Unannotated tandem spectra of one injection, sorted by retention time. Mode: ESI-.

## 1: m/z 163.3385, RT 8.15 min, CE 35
major [25-100%]: m/z 118.992 119.050 120.046
moderate [5-25%]: m/z 69.000 153.132 63.985

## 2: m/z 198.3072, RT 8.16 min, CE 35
major [25-100%]: m/z 162.839 160.841
minor [0-5%]: m/z 74.024 155.107

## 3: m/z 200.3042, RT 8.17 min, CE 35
major [25-100%]: m/z 162.839 164.836
minor [0-5%]: m/z 158.118 139.112 87.045

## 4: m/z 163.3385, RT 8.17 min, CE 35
major [25-100%]: m/z 118.992 120.045 119.050 136.040
moderate [5-25%]: m/z 74.083

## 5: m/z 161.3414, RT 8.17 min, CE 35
major [25-100%]: m/z 99.045 59.014 57.034 125.873 101.024 85.029 79.957 128.838

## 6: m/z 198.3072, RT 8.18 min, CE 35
major [25-100%]: m/z 162.839 160.841
minor [0-5%]: m/z 74.024 155.107 163.839

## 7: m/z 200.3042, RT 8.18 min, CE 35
major [25-100%]: m/z 162.839 164.836
minor [0-5%]: m/z 158.118 163.839 139.113 165.836

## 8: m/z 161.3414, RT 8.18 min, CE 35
major [25-100%]: m/z 99.045 59.014 101.024 125.873 143.897 85.029 73.029 52.990

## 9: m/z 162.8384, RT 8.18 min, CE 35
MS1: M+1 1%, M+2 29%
major [25-100%]: m/z 162.839
minor [0-5%]: m/z 118.992 120.045 78.968 119.050 43.025 52.934

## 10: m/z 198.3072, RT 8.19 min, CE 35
major [25-100%]: m/z 162.839 160.842
minor [0-5%]: m/z 74.025 155.107 163.839

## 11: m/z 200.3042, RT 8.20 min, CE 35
major [25-100%]: m/z 162.839 164.836
moderate [5-25%]: m/z 158.118
minor [0-5%]: m/z 139.112

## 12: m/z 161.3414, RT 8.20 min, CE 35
major [25-100%]: m/z 59.014 99.045 57.034 125.873 75.992 58.970

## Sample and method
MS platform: Thermo Orbitrap Exploris 480
Sample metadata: run type: pooled QC; chromatography: Reversed phase; ACQUITY UPLC HSS C18 (100 x 2.1mm,1.8um); material: Urine; sample source: Solvent Mixture
Study: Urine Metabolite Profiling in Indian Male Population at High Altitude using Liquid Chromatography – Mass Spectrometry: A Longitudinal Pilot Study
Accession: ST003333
